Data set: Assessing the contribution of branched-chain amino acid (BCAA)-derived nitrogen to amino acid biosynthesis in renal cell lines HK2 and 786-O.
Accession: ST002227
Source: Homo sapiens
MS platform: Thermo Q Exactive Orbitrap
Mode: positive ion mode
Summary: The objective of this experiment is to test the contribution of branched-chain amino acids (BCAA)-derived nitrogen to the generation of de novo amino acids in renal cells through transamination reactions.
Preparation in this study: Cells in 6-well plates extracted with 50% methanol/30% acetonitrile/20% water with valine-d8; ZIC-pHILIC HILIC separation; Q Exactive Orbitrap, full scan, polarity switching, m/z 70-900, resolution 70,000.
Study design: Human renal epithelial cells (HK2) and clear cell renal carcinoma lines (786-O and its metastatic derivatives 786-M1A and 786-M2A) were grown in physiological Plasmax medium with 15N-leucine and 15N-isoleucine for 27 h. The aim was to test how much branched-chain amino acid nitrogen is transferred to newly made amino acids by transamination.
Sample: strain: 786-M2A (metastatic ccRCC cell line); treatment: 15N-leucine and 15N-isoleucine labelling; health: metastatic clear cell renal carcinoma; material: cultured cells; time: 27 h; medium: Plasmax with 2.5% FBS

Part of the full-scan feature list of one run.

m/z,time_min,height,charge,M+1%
501.064,9.02,1.2e5,-,-
382.199,9.02,9.1e4,-,-
215.163,9.02,8.9e4,-,-
88.075,9.04,6.4e5,-,-
130.159,9.04,4.4e5,-,-
127.021,9.04,4.0e5,-,-
189.030,9.04,2.1e5,-,-
246.021,9.04,2.0e5,-,-
253.031,9.04,1.4e5,-,-
142.086,9.04,1.1e5,-,-
350.112,9.06,9.9e5,-,-
398.032,9.06,5.8e5,-,-
420.014,9.06,4.2e5,-,-
196.080,9.06,4.0e5,-,-
127.019,9.06,2.0e5,-,-
320.242,9.06,2.0e5,-,-
177.069,9.06,1.7e5,-,-
212.065,9.06,1.6e5,-,-
388.225,9.06,1.4e5,-,-
126.037,9.06,1.3e5,-,-
316.161,9.06,1.1e5,-,-
584.471,9.06,8.7e4,-,-
126.060,9.06,8.6e4,-,-
506.086,9.08,2.5e5,-,-
240.170,9.08,1.6e5,-,-
588.991,9.08,1.2e5,-,-
159.065,9.08,1.1e5,-,-
233.914,9.10,1.1e6,-,-
98.984,9.10,6.6e5,-,-
346.030,9.10,2.8e5,-,-
105.953,9.10,1.5e5,-,-
227.102,9.10,1.4e5,-,-
199.180,9.10,1.2e5,-,-
112.070,9.10,1.1e5,-,-
218.061,9.10,1.1e5,-,-
283.164,9.10,1.0e5,-,-
129.127,9.10,8.5e4,-,-
106.086,9.12,4.6e5,-,-
251.175,9.12,1.7e5,-,-
217.069,9.12,1.6e5,-,-
163.053,9.12,1.3e5,-,-
172.109,9.12,9.6e4,-,-
212.128,9.14,1.9e5,-,-
211.012,9.14,1.6e5,-,-
129.138,9.14,1.6e5,-,-
101.107,9.14,1.1e5,-,-
137.079,9.14,1.0e5,-,-
196.063,9.14,9.0e4,-,-
167.106,9.14,8.9e4,-,-
462.145,9.14,8.6e4,-,-
90.055,9.16,7.3e5,-,-
145.985,9.16,4.0e5,-,-
316.981,9.16,3.5e5,-,-
234.133,9.16,2.2e5,-,-
116.107,9.16,1.3e5,-,-
610.973,9.16,1.2e5,-,-
212.081,9.16,1.2e5,-,-
170.096,9.16,1.2e5,-,-
308.090,9.16,9.2e4,-,-
215.023,9.16,9.0e4,-,-
186.112,9.16,8.7e4,-,-
235.912,9.18,9.8e5,-,-
237.195,9.18,1.4e5,-,-
147.168,9.18,1.1e5,-,-
169.985,9.21,9.3e5,-,-
343.152,9.21,2.2e5,-,-
289.256,9.21,1.9e5,-,-
164.136,9.21,1.8e5,-,-
139.050,9.21,1.6e5,-,-
300.200,9.21,1.2e5,-,-
173.080,9.21,1.2e5,-,-
112.050,9.21,1.0e5,-,-
275.949,9.21,9.6e4,-,-
178.107,9.21,9.4e4,-,-
356.973,9.21,9.1e4,-,-
133.073,9.23,4.8e5,-,-
209.978,9.23,2.2e5,-,-
114.055,9.23,2.1e5,-,-
151.032,9.23,1.7e5,-,-
123.040,9.23,1.5e5,-,-
129.102,9.23,9.6e4,-,-
128.143,9.23,8.8e4,-,-
612.181,9.23,8.7e4,-,-
133.068,9.25,1.1e6,1,8
279.158,9.25,4.4e5,-,-
335.094,9.25,2.9e5,-,-
234.917,9.25,1.3e5,-,-
94.065,9.25,1.2e5,-,-
141.091,9.25,1.2e5,-,-
245.149,9.25,1.1e5,-,-
157.169,9.27,8.2e5,-,-
147.162,9.27,1.2e5,-,-
418.051,9.29,3.2e5,-,-
376.268,9.29,2.5e5,-,-
101.059,9.29,2.4e5,-,-
230.095,9.29,2.4e5,-,-
101.115,9.29,1.8e5,-,-
416.054,9.31,3.2e5,-,-
111.055,9.31,2.3e5,-,-
88.075,9.33,7.3e5,-,-
128.953,9.33,5.1e5,-,-
157.073,9.33,3.4e5,-,-
130.159,9.37,5.7e5,-,-
180.159,9.37,4.9e5,-,-
136.047,9.40,9.5e5,-,-
98.984,9.40,7.5e5,-,-
115.050,9.42,3.2e5,-,-
365.145,9.42,3.1e5,-,-
95.060,9.42,1.7e5,-,-
131.081,9.46,6.4e5,-,-
604.237,9.48,3.5e5,-,-
622.247,9.50,8.6e5,-,-
102.127,9.50,7.3e5,-,-
251.184,9.50,4.0e5,-,-
114.127,9.52,1.0e6,-,-
98.983,9.52,8.4e5,-,-
673.298,9.52,7.3e5,-,-
520.247,9.52,6.2e5,-,-
235.024,9.54,7.1e5,-,-
87.078,9.56,8.1e5,-,-
258.160,9.58,1.1e6,-,-
98.984,9.58,8.0e5,-,-
91.988,9.58,2.3e5,-,-
291.130,9.60,9.1e5,-,-
646.280,9.60,9.0e5,-,-
553.167,9.62,1.0e6,-,-
665.744,9.62,1.0e6,-,-
748.279,9.62,8.7e5,-,-
523.196,9.62,6.8e5,-,-
440.059,9.64,1.0e6,-,-
86.095,9.64,6.2e5,-,-
257.771,9.64,3.3e5,-,-
139.017,9.66,1.0e6,-,-
302.073,9.66,6.9e5,-,-
514.186,9.66,6.8e5,-,-
384.065,9.66,2.2e5,-,-
258.225,9.69,1.1e6,-,-
408.642,9.69,1.1e6,-,-
482.403,9.69,4.4e5,-,-
110.027,9.71,1.1e6,-,-
469.196,9.71,9.8e5,-,-
136.075,9.71,9.0e5,-,-
124.999,9.73,9.2e5,-,-
473.168,9.75,1.1e6,-,-
411.092,9.75,1.8e5,-,-
221.018,9.77,6.7e5,-,-
258.000,9.77,5.8e5,-,-
610.182,9.77,1.8e5,-,-
98.984,9.81,7.7e5,-,-
367.163,9.81,3.7e5,-,-
139.050,9.81,2.3e5,-,-
112.087,9.81,1.0e5,-,-
391.283,9.83,3.7e5,-,-
220.181,9.83,2.6e5,-,-
132.100,9.83,2.3e5,-,-
239.148,9.83,1.9e5,-,-
375.197,9.83,1.9e5,-,-
457.143,9.83,1.7e5,-,-
111.055,9.85,2.8e5,-,-
526.430,9.85,2.5e5,-,-
193.133,9.85,8.6e4,-,-
88.075,9.88,7.7e5,-,-
157.073,9.88,5.9e5,-,-
132.119,9.88,5.6e5,-,-
332.184,9.88,3.7e5,-,-
222.169,9.88,2.7e5,-,-
128.070,9.88,1.6e5,-,-
87.078,9.88,1.3e5,-,-
329.014,9.88,8.6e4,-,-
172.116,9.90,8.5e5,-,-
394.351,9.90,3.1e5,-,-
99.055,9.90,2.8e5,-,-
174.992,9.90,1.9e5,-,-
251.175,9.90,1.9e5,-,-
309.203,9.90,1.8e5,-,-
275.257,9.90,8.8e4,-,-
116.070,9.92,1.2e6,-,-
237.195,9.92,1.4e5,-,-
335.156,9.92,1.3e5,-,-
263.073,9.94,2.3e5,-,-
354.284,9.94,1.9e5,-,-
198.185,9.94,1.7e5,-,-
247.166,9.94,1.3e5,-,-
225.134,9.94,1.3e5,-,-
233.914,9.96,1.1e6,-,-
156.056,9.96,2.0e5,-,-
132.118,9.98,4.7e5,-,-
536.164,9.98,4.4e5,1,44
111.074,9.98,3.8e5,-,-
85.047,9.98,1.7e5,-,-
156.057,9.98,1.6e5,-,-
300.200,9.98,1.6e5,-,-
111.068,9.98,9.4e4,-,-
151.096,10.00,3.1e5,-,-
237.910,10.00,2.6e5,-,-
132.036,10.00,2.1e5,-,-
125.107,10.00,2.0e5,-,-
449.145,10.00,1.5e5,-,-
168.122,10.00,9.8e4,-,-
331.010,10.00,9.0e4,-,-
132.071,10.02,1.0e6,-,-
147.094,10.02,7.8e5,-,-
130.064,10.02,5.7e5,-,-
145.985,10.02,5.1e5,-,-
132.062,10.02,4.7e5,-,-
258.098,10.02,4.1e5,-,-
191.164,10.02,3.1e5,-,-
213.022,10.02,2.9e5,-,-
147.065,10.02,2.8e5,-,-
258.150,10.02,2.8e5,-,-
202.179,10.02,2.6e5,-,-
147.086,10.02,2.5e5,-,-
253.179,10.02,2.2e5,-,-
130.039,10.02,2.2e5,-,-
89.059,10.02,2.2e5,-,-
427.153,10.02,2.0e5,-,-
147.061,10.02,1.9e5,-,-
130.058,10.02,1.8e5,-,-
131.081,10.02,1.8e5,-,-
146.092,10.02,1.7e5,-,-
130.034,10.05,3.0e5,-,-
130.090,10.05,2.8e5,-,-
207.158,10.05,2.3e5,-,-
151.032,10.05,2.1e5,-,-
81.044,10.05,2.0e5,-,-
446.166,10.05,1.7e5,-,-
82.052,10.05,1.6e5,-,-
112.112,10.05,1.5e5,-,-
350.113,10.07,4.2e5,-,-
359.090,10.07,2.9e5,-,-
151.047,10.09,1.1e6,-,-
191.040,10.09,8.8e5,-,-
448.141,10.09,8.3e5,-,-
358.163,10.09,7.4e5,-,-
152.031,10.09,5.8e5,-,-
102.055,10.09,5.4e5,-,-
185.032,10.09,3.8e5,-,-
527.141,10.09,1.6e5,-,-
315.127,10.09,1.6e5,-,-
79.021,10.09,1.6e5,-,-
170.096,10.09,1.6e5,-,-
147.070,10.11,1.1e6,-,-
445.163,10.11,7.5e5,-,-
147.057,10.11,6.4e5,-,-
402.127,10.11,5.4e5,-,-
380.145,10.11,4.0e5,-,-
125.071,10.11,3.3e5,-,-
116.107,10.11,1.9e5,-,-
129.127,10.11,1.7e5,-,-
165.113,10.11,1.6e5,-,-
337.108,10.11,1.5e5,-,-
112.120,10.11,1.4e5,-,-
87.055,10.11,9.3e4,-,-
147.095,10.13,7.5e5,-,-
147.058,10.13,5.8e5,-,-
147.068,10.13,5.4e5,-,-
130.043,10.13,3.5e5,-,-
212.127,10.13,1.9e5,-,-
235.153,10.13,1.8e5,-,-
132.087,10.13,1.6e5,-,-
193.058,10.13,1.5e5,-,-
130.060,10.13,1.4e5,-,-
126.136,10.13,1.4e5,-,-
125.090,10.13,1.3e5,-,-
146.081,10.13,1.0e5,-,-
212.083,10.15,3.3e5,-,-
177.024,10.15,2.4e5,-,-
127.086,10.15,2.0e5,-,-
239.148,10.15,1.7e5,-,-
232.040,10.15,1.6e5,-,-
173.080,10.15,1.4e5,-,-
345.075,10.15,1.3e5,-,-
241.154,10.17,9.3e5,-,-
132.055,10.17,4.8e5,-,-
129.066,10.17,2.8e5,-,-
142.122,10.17,2.4e5,-,-
251.069,10.17,1.9e5,-,-
141.138,10.17,1.4e5,-,-
405.208,10.19,1.0e6,1,16
132.101,10.19,4.1e5,-,-
134.057,10.19,2.2e5,-,-
317.192,10.19,2.1e5,-,-
227.102,10.19,1.7e5,-,-
350.325,10.19,1.5e5,-,-
235.912,10.21,9.4e5,-,-
164.136,10.21,2.0e5,-,-
138.066,10.21,1.5e5,-,-
336.310,10.21,1.5e5,-,-
97.039,10.21,1.4e5,-,-
158.173,10.21,1.2e5,-,-
264.158,10.21,1.1e5,-,-
180.101,10.21,1.0e5,-,-
158.165,10.21,9.2e4,-,-
155.042,10.23,5.5e5,-,-
156.138,10.23,3.5e5,-,-
452.393,10.23,1.5e5,-,-
163.053,10.23,1.4e5,-,-
137.079,10.23,1.1e5,-,-
242.157,10.23,1.1e5,-,-
179.127,10.23,1.0e5,-,-
304.299,10.23,1.0e5,-,-
128.953,10.25,9.9e5,-,-
91.058,10.25,3.6e5,-,-
105.067,10.25,2.1e5,-,-
202.921,10.25,1.4e5,-,-
253.014,10.25,1.2e5,-,-
141.091,10.25,1.1e5,-,-
220.169,10.25,1.1e5,-,-
136.105,10.25,1.1e5,-,-
198.112,10.25,1.0e5,-,-
218.110,10.25,9.9e4,-,-
376.268,10.25,9.8e4,-,-
221.138,10.25,9.3e4,-,-
112.087,10.25,9.1e4,-,-
112.050,10.25,8.9e4,-,-
344.034,10.27,3.3e5,-,-
129.138,10.27,3.3e5,-,-
107.070,10.27,2.3e5,-,-
128.070,10.27,2.1e5,-,-
177.054,10.27,1.9e5,-,-
89.059,10.27,1.6e5,-,-
388.226,10.27,1.6e5,-,-
416.054,10.27,1.5e5,-,-
244.117,10.27,1.4e5,-,-
245.149,10.27,1.4e5,-,-
203.222,10.27,1.2e5,-,-
155.106,10.27,1.1e5,-,-
132.119,10.27,1.1e5,-,-
151.111,10.27,9.1e4,-,-
276.195,10.30,5.6e5,1,23
288.224,10.30,4.4e5,-,-
164.066,10.30,2.3e5,-,-
309.203,10.30,1.7e5,-,-
117.091,10.30,1.6e5,-,-
190.118,10.30,1.3e5,-,-
538.162,10.30,1.2e5,-,-
556.440,10.30,1.0e5,-,-
432.067,10.30,1.0e5,-,-
254.993,10.30,9.7e4,-,-
157.028,10.30,8.9e4,-,-
112.069,10.30,8.6e4,-,-
166.143,10.30,8.6e4,-,-
252.996,10.32,6.0e5,-,-
240.141,10.32,4.7e5,-,-
279.158,10.32,4.5e5,1,31
180.044,10.32,3.4e5,-,-
346.030,10.32,2.8e5,-,-
172.096,10.32,2.6e5,-,-
310.234,10.32,2.2e5,-,-
234.917,10.32,2.1e5,-,-
101.107,10.32,1.6e5,-,-
408.367,10.32,1.6e5,-,-
170.117,10.32,1.3e5,-,-
306.253,10.32,1.3e5,-,-
335.156,10.32,1.3e5,-,-
210.169,10.32,1.2e5,-,-
348.028,10.32,1.1e5,-,-
176.091,10.32,9.8e4,-,-
220.177,10.32,9.7e4,-,-
187.999,10.32,9.3e4,-,-
268.892,10.32,8.9e4,-,-
419.314,10.32,8.8e4,-,-
167.106,10.32,8.7e4,-,-
150.037,10.32,8.5e4,-,-
418.051,10.34,1.5e5,-,-
257.149,10.34,1.3e5,-,-
392.286,10.34,1.1e5,-,-
155.117,10.34,1.1e5,-,-
168.946,10.34,1.1e5,-,-
159.065,10.34,1.0e5,-,-
188.128,10.34,1.0e5,-,-
173.092,10.34,9.8e4,-,-
365.201,10.34,9.0e4,-,-
206.146,10.34,8.9e4,-,-
147.162,10.36,1.3e5,-,-
262.143,10.36,1.2e5,-,-
364.701,10.36,1.1e5,-,-
328.185,10.36,1.1e5,-,-
228.122,10.36,1.0e5,-,-
148.096,10.36,9.4e4,-,-
137.058,10.36,9.2e4,-,-
215.125,10.36,8.7e4,-,-
666.129,10.38,3.8e5,1,37
301.141,10.38,2.6e5,-,-
570.456,10.38,1.8e5,-,-
427.153,10.38,1.8e5,-,-
194.048,10.38,1.7e5,-,-
127.086,10.38,1.6e5,-,-
512.414,10.38,1.5e5,-,-
103.086,10.38,1.4e5,-,-
261.144,10.38,1.3e5,-,-
240.170,10.38,1.3e5,-,-
221.078,10.38,1.2e5,-,-
160.096,10.38,1.1e5,-,-
430.070,10.38,1.1e5,-,-
212.009,10.38,9.5e4,-,-
199.180,10.38,9.2e4,-,-
275.103,10.40,4.9e5,-,-
491.178,10.40,4.6e5,-,-
220.081,10.40,4.4e5,-,-
